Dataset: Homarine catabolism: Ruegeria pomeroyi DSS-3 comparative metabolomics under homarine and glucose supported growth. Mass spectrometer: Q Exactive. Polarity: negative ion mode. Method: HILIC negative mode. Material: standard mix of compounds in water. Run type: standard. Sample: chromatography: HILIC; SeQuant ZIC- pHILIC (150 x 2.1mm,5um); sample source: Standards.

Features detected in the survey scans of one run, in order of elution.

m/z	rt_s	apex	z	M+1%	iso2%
228.0696	222	3.7e4	-	-	-
166.9565	223	4.1e4	-	-	-
110.9746	224	2.0e5	-	-	-
131.0354	224	1.3e5	-	-	-
160.0620	224	8.7e4	-	-	-
135.9700	224	5.4e4	-	-	-
325.1843	225	8.3e4	-	-	-
119.0603	225	6.1e4	-	-	-
173.9567	225	3.7e4	-	-	-
272.0766	226	1.1e5	-	-	-
110.9568	226	7.9e4	-	-	-
110.0429	226	3.8e4	-	-	-
74.9926	226	3.7e4	-	-	-
334.0770	228	5.8e4	-	-	-
312.0690	228	4.5e4	-	-	-
135.0433	229	1.1e5	-	-	-
61.0170	230	1.2e5	-	-	-
296.0999	230	8.6e4	-	-	-
135.0495	231	2.9e5	-	-	-
122.9664	231	4.5e4	-	-	-
206.1625	231	4.2e4	-	-	-
294.1794	232	3.9e4	-	-	-
214.0809	233	1.2e5	-	-	-
118.0036	233	4.1e4	-	-	-
123.0665	234	4.6e4	-	-	-
161.0458	234	3.9e4	-	-	-
184.0621	234	3.9e4	-	-	-
105.0446	235	2.3e5	-	-	-
163.0616	235	2.0e5	-	-	-
122.0348	235	1.4e5	-	-	-
198.0779	235	8.9e4	-	-	-
84.0191	235	6.8e4	-	-	-
164.0457	235	5.0e4	-	-	-
95.9749	235	4.8e4	-	-	-
132.0193	235	4.4e4	-	-	-
120.0192	235	3.9e4	-	-	-
201.0772	235	3.9e4	-	-	-
148.0620	235	3.8e4	-	-	-
165.0193	235	3.6e4	-	-	-
97.0283	235	3.5e4	-	-	-
140.0456	236	4.7e4	-	-	-
210.0781	236	4.7e4	-	-	-
104.0242	236	4.4e4	-	-	-
150.0299	236	4.1e4	-	-	-
191.0933	236	4.1e4	-	-	-
121.0032	236	3.9e4	-	-	-
174.0666	236	3.7e4	-	-	-
110.0429	236	3.6e4	-	-	-
78.9657	237	4.2e4	-	-	-
94.0286	237	4.1e4	-	-	-
257.2394	237	4.1e4	-	-	-
61.0170	238	1.2e5	-	-	-
339.1998	238	4.4e4	-	-	-
61.0006	240	2.3e5	-	-	-
241.2170	240	4.4e4	-	-	-
216.0885	240	4.4e4	-	-	-
61.0267	240	3.5e4	-	-	-
61.0010	241	1.9e5	-	-	-
171.1018	241	5.0e4	-	-	-
90.0086	242	1.2e5	-	-	-
189.0775	242	1.2e5	-	-	-
146.9650	242	5.8e4	-	-	-
119.0239	242	5.5e4	-	-	-
151.0615	242	4.5e4	-	-	-
146.0238	242	4.4e4	-	-	-
164.0345	244	5.4e4	-	-	-
112.0392	244	4.1e4	-	-	-
61.0261	245	4.3e4	-	-	-
235.9533	245	4.1e4	-	-	-
61.0269	245	4.1e4	-	-	-
226.8937	245	3.7e4	-	-	-
146.0714	246	9.2e4	-	-	-
146.0350	246	6.7e4	-	-	-
474.2856	246	4.5e4	-	-	-
121.0508	247	2.7e5	-	-	-
69.0082	247	1.4e5	-	-	-
76.9868	247	9.8e4	-	-	-
202.0728	247	7.8e4	-	-	-
174.0776	247	4.6e4	-	-	-
61.0037	247	4.2e4	-	-	-
139.0504	247	4.0e4	-	-	-
184.0621	247	3.5e4	-	-	-
201.0773	248	4.3e4	-	-	-
228.0695	248	3.7e4	-	-	-
123.9011	249	5.3e4	-	-	-
134.8936	249	3.6e4	-	-	-
89.0133	250	5.9e4	-	-	-
123.0665	250	3.7e4	-	-	-
84.0272	251	5.1e4	-	-	-
61.0096	252	3.7e4	-	-	-
269.2486	254	4.3e4	-	-	-
216.0886	255	5.1e4	-	-	-
173.9567	255	4.5e4	-	-	-
191.0568	255	4.2e4	-	-	-
376.1225	255	3.8e4	-	-	-
61.0042	256	3.8e4	-	-	-
120.0556	258	4.0e5	-	-	-
130.0400	258	2.6e5	-	-	-
131.0353	258	2.1e5	-	-	-
162.0664	258	1.2e5	-	-	-
146.0712	258	1.1e5	-	-	-
93.0081	258	1.1e5	-	-	-
160.0508	258	8.6e4	-	-	-
133.0397	258	6.3e4	-	-	-
164.0821	258	5.1e4	-	-	-
210.0781	258	4.9e4	-	-	-
133.0590	258	4.3e4	-	-	-
162.0777	259	8.1e4	-	-	-
118.9258	259	4.5e4	-	-	-
68.9946	259	4.1e4	-	-	-
147.0302	259	4.1e4	-	-	-
82.0286	259	4.3e5	-	-	-
66.0085	259	3.2e5	-	-	-
65.9973	259	2.8e5	-	-	-
136.0506	259	2.7e5	-	-	-
110.0348	259	2.7e5	-	-	-
123.0553	259	2.4e5	-	-	-
148.0507	259	2.4e5	-	-	-
133.0509	259	2.3e5	-	-	-
163.0617	259	2.3e5	-	-	-
124.0505	259	2.2e5	-	-	-
118.0399	259	2.2e5	-	-	-
150.0663	259	2.1e5	-	-	-
111.0552	259	1.7e5	-	-	-
122.0348	259	1.7e5	-	-	-
108.0555	259	1.5e5	-	-	-
108.0191	259	1.4e5	-	-	-
125.0345	259	1.3e5	-	-	-
175.0618	259	1.3e5	-	-	-
173.0824	259	1.2e5	-	-	-
111.0188	259	1.1e5	-	-	-
172.0620	259	9.1e4	-	-	-
84.0191	259	8.5e4	-	-	-
165.0773	259	8.4e4	-	-	-
150.0299	259	8.3e4	-	-	-
119.0603	259	7.4e4	-	-	-
173.0460	259	6.7e4	-	-	-
152.0456	259	6.6e4	-	-	-
108.0385	259	6.5e4	-	-	-
98.0349	259	6.3e4	-	-	-
94.0398	259	5.7e4	-	-	-
139.0503	259	5.7e4	-	-	-
122.0713	259	5.4e4	-	-	-
140.0456	259	5.2e4	-	-	-
120.0192	259	4.9e4	-	-	-
196.0622	259	4.0e4	-	-	-
84.0443	259	3.8e4	-	-	-
68.0130	260	3.1e5	-	-	-
97.0395	260	1.4e5	-	-	-
104.0242	260	7.0e4	-	-	-
115.0501	260	4.8e4	-	-	-
61.0166	262	1.0e5	-	-	-
87.0188	262	4.1e4	-	-	-
121.0508	265	3.2e5	-	-	-
105.0446	265	3.1e5	-	-	-
131.0353	265	3.0e5	-	-	-
118.0399	265	2.5e5	-	-	-
159.0667	265	2.2e5	-	-	-
157.0510	265	2.1e5	-	-	-
147.0667	265	2.1e5	-	-	-
186.0778	265	2.1e5	-	-	-
171.0668	265	2.1e5	-	-	-
95.0239	265	1.8e5	-	-	-
134.0714	265	1.7e5	-	-	-
93.0082	265	1.5e5	-	-	-
144.0557	265	1.4e5	-	-	-
108.0191	265	1.3e5	-	-	-
135.0665	265	1.3e5	-	-	-
96.0555	265	1.3e5	-	-	-
177.0773	265	1.3e5	-	-	-
198.0780	265	9.9e4	-	-	-
121.0396	265	9.9e4	-	-	-
123.0189	265	8.9e4	-	-	-
116.0243	265	8.6e4	-	-	-
135.0552	265	8.3e4	-	-	-
164.0456	265	6.7e4	-	-	-
185.0823	265	6.4e4	-	-	-
216.0885	265	6.2e4	-	-	-
191.0931	265	5.6e4	-	-	-
184.0622	265	5.2e4	-	-	-
116.0342	265	4.5e4	-	-	-
112.0392	265	3.8e4	-	-	-
165.0192	265	3.5e4	-	-	-
172.9572	267	2.8e5	-	-	-
121.0284	267	9.9e4	-	-	-
96.9836	267	5.1e4	-	-	-
152.0575	267	3.6e4	-	-	-
226.8882	268	4.8e4	-	-	-
173.9566	268	4.2e4	-	-	-
61.0263	268	3.6e4	-	-	-
144.9745	270	4.1e4	-	-	-
61.0085	270	4.0e4	-	-	-
78.9657	270	4.0e4	-	-	-
74.0316	271	1.6e5	-	-	-
319.1034	271	6.8e4	-	-	-
248.0799	271	5.5e4	-	-	-
136.0272	271	4.7e4	-	-	-
84.9895	271	3.9e4	-	-	-
107.0239	271	2.0e5	-	-	-
67.0289	271	1.3e5	-	-	-
